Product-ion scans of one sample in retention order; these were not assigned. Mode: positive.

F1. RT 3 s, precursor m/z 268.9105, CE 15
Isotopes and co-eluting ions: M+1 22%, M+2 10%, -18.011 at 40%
130.908   34
132.904   100
133.910   19
144.867   25
150.916   27
151.903   26
154.842   25
166.936   23
168.938   41
174.901   23
182.940   21
192.886   28
193.867   24
199.932   28
202.936   19
206.822   37
214.827   19
257.834   28

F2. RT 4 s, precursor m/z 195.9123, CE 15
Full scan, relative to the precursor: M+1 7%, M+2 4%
110.093   54
116.949   100
118.917   55
132.904   52
133.912   72
135.909   72
138.955   66
156.964   93
163.051   52

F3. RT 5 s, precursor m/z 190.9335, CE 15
107.051   23
113.950   48
116.929   26
118.919   59
119.063   34
132.896   14
132.903   100
132.908   29
153.933   47
166.125   23

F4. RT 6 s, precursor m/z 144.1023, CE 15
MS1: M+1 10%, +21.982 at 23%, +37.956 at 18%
102.056   69
144.103   100

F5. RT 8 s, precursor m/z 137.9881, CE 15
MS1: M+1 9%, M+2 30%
132.181   100

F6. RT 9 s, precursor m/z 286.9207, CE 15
128.874   5
132.907   5
163.012   5
192.872   8
200.853   5
209.874   100
210.873   10
210.880   5
211.868   7
212.869   12
222.836   6
227.882   14
227.887   19
228.884   12
229.875   5
229.952   6
250.898   16
250.906   10

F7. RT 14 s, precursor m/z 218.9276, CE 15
118.925   55
130.923   42
132.907   42
133.908   22
133.914   69
136.931   100
151.914   38
151.925   47
163.073   27

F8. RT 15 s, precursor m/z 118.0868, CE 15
113.160   100

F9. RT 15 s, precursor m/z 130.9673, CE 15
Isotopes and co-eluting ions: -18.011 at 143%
114.028   100

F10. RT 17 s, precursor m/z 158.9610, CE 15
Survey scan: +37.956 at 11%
117.938   33
134.072   100
150.222   69

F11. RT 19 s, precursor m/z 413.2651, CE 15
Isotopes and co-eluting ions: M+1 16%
173.151   27
241.262   20
248.120   20
251.844   30
264.800   30
265.860   25
274.314   20
277.998   37
293.820   26
296.798   41
302.260   20
311.835   35
321.792   24
327.803   26
330.828   21
335.761   28
344.813   33
413.264   100

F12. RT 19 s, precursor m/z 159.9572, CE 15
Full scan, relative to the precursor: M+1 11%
153.377   100

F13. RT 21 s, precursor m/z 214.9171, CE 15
101.940   48
118.920   48
122.968   45
132.904   84
137.146   55
149.906   100
150.908   82
186.093   70
206.877   76

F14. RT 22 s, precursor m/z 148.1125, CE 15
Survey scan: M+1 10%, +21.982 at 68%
104.065   100
141.754   71

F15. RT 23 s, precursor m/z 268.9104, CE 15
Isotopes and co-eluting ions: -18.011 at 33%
125.125   72
134.965   43
135.819   38
142.891   43
149.903   77
149.908   40
166.933   57
168.196   41
168.928   45
176.899   77
192.870   85
197.838   39
207.870   36
209.938   36
210.006   100
210.883   64
212.887   44
250.826   51

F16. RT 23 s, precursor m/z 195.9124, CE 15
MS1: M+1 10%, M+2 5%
105.070   46
109.053   61
118.920   46
125.899   75
130.983   47
133.872   51
136.932   39
137.073   39
138.965   100
148.058   48
151.099   31
162.019   25
174.971   72

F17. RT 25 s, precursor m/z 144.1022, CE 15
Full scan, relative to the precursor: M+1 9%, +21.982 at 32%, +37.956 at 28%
144.103   100

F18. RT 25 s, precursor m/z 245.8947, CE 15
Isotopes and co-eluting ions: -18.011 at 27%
119.015   11
131.915   9
132.905   39
139.061   15
149.906   100
150.915   52
156.041   26
157.889   9
160.855   14
167.914   22
168.922   9
180.924   16
185.924   19
188.945   9
190.935   22
191.933   16
204.833   15
217.843   16

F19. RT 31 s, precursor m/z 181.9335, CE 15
100.971   76
102.856   82
102.927   47
105.080   68
139.910   88
145.065   59
155.879   47
174.916   44
177.175   68
178.929   100

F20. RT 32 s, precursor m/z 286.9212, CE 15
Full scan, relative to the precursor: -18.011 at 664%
100.976   47
110.959   79
116.933   42
124.939   37
140.917   93
151.942   34
156.910   100
157.899   47
158.929   56
158.956   45
184.907   29
184.933   30
184.960   37
186.941   39
202.917   73
208.901   30
214.903   52
223.927   40

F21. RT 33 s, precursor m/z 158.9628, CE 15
103.943   100
112.918   63
154.986   60

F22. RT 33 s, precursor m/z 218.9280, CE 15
107.074   13
108.963   100
110.964   20
123.028   13
126.973   19
127.975   23
134.929   10
138.958   10
138.974   40
144.949   31
154.968   29
156.026   13
165.927   13
182.964   35
184.961   45
198.872   11
200.970   20
200.976   14

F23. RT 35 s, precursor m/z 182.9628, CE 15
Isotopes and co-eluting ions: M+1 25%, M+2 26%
100.972   49
106.874   22
108.961   20
109.962   16
118.987   44
121.078   27
126.973   100
127.973   19
130.933   42
134.035   26
136.036   16
140.937   30
141.828   57
144.978   31
148.968   20
156.088   18
156.914   14
166.098   36

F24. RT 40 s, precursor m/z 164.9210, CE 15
132.079   100

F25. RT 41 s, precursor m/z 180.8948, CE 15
104.109   100

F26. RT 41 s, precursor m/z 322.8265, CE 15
103.015   55
121.021   70
124.940   38
131.010   83
153.023   48
154.048   55
155.047   45
164.934   100
180.119   92
192.015   48
192.076   45
196.880   52
211.070   38
250.957   38
278.118   48
279.716   48
289.035   45
290.108   40

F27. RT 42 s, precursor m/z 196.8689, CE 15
102.942   54
109.993   100
110.071   100
129.105   72

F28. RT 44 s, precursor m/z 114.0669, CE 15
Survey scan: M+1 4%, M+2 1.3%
113.802   30
114.067   100
114.092   27

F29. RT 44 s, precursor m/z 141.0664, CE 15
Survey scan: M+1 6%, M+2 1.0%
102.056   11
123.056   21
123.072   7
128.071   11
141.068   100

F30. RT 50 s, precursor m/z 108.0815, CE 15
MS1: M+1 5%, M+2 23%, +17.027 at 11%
108.044   100

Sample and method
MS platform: Waters SYNAPT G2-S
